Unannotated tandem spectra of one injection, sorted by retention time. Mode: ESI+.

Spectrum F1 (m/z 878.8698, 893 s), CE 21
peaks:
  - [135.0689, 1000]
  - [401.8835, 868]
  - [231.2536, 809]
  - [156.0271, 748]

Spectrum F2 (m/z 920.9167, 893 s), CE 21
peaks:
  - [102.1277, 1000]
  - [889.0308, 67]
  - [136.1512, 63]
  - [158.1108, 61]
  - [790.8738, 59]
  - [788.3507, 59]
  - [529.5601, 58]
  - [584.0384, 57]
  - [268.1948, 56]
  - [691.3364, 55]
  - [735.2504, 55]

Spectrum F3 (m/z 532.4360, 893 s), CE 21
peaks:
  - [142.1225, 1000]
  - [123.9408, 239]
  - [97.0810, 198]
  - [404.7717, 178]

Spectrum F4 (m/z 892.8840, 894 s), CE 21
peaks:
  - [313.8644, 1000]
  - [362.9440, 934]
  - [468.5273, 897]
  - [819.2112, 892]
  - [185.8223, 860]
  - [405.2222, 842]
  - [418.1536, 834]
  - [545.5015, 809]
  - [357.0167, 787]
  - [257.8240, 777]
  - [350.7307, 764]

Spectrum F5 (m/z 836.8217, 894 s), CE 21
peaks:
  - [430.9134, 1000]
  - [158.9639, 965]
  - [369.3524, 772]
  - [94.9198, 578]
  - [370.3553, 542]
  - [128.1524, 462]
  - [318.0651, 454]
  - [349.3570, 431]
  - [176.1818, 415]

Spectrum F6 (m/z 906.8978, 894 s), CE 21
peaks:
  - [429.0892, 1000]
  - [355.0690, 770]
  - [221.0856, 750]
  - [676.7474, 610]
  - [341.0187, 589]
  - [212.1048, 576]
  - [443.1695, 567]
  - [626.9052, 565]
  - [722.2948, 553]
  - [739.0679, 529]
  - [540.1559, 497]
  - [190.2170, 489]

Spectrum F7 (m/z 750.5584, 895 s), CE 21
peaks:
  - [88.1120, 1000]
  - [750.5584, 557]
  - [551.3270, 12]

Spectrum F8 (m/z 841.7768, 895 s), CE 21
peaks:
  - [841.7780, 1000]
  - [473.4329, 89]
  - [589.5251, 35]
  - [274.8826, 34]
  - [412.1600, 33]
  - [442.8171, 32]
  - [622.0721, 32]
  - [123.9768, 31]
  - [468.5479, 30]
  - [541.3253, 29]
  - [174.1535, 28]

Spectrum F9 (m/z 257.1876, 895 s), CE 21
peaks:
  - [257.1876, 1000]
  - [195.0129, 29]
  - [217.0887, 9]
  - [126.9342, 9]
  - [218.8505, 9]
  - [127.0036, 9]
  - [100.0936, 9]

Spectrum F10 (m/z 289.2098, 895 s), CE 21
peaks:
  - [88.1120, 1000]
  - [61.0491, 146]
  - [56.0281, 140]
  - [240.9584, 131]
  - [276.7372, 130]
  - [52.9219, 130]
  - [173.9004, 130]
  - [119.0102, 126]
  - [105.8934, 116]

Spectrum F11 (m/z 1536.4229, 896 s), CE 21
peaks:
  - [355.0702, 1000]
  - [221.0844, 655]
  - [299.0624, 560]
  - [429.0902, 345]
  - [239.0944, 290]
  - [1536.4358, 285]
  - [281.0516, 285]
  - [359.0280, 282]
  - [742.6771, 275]
  - [356.0705, 273]
  - [1528.9146, 267]
  - [938.9897, 263]
  - [623.2684, 261]
  - [972.2433, 260]
  - [295.1031, 253]
  - [570.7283, 234]
  - [211.1266, 226]

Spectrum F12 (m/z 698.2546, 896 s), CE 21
peaks:
  - [698.2496, 1000]
  - [369.1217, 405]
  - [295.1043, 376]
  - [221.0844, 356]
  - [239.0951, 343]
  - [225.0429, 213]
  - [634.8353, 180]
  - [284.2431, 177]
  - [495.5847, 170]
  - [436.8806, 168]
  - [402.3529, 164]
  - [253.9540, 156]

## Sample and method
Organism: Homo sapiens; human cytomegalovirus
Mass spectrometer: Thermo Orbitrap Exploris 240
Time: 72 hours post infection
Method: positive mode, reversed phase C18
Material: cultured primary fibroblast cells
Treatment: HCMV infection with vehicle (water)
Strain: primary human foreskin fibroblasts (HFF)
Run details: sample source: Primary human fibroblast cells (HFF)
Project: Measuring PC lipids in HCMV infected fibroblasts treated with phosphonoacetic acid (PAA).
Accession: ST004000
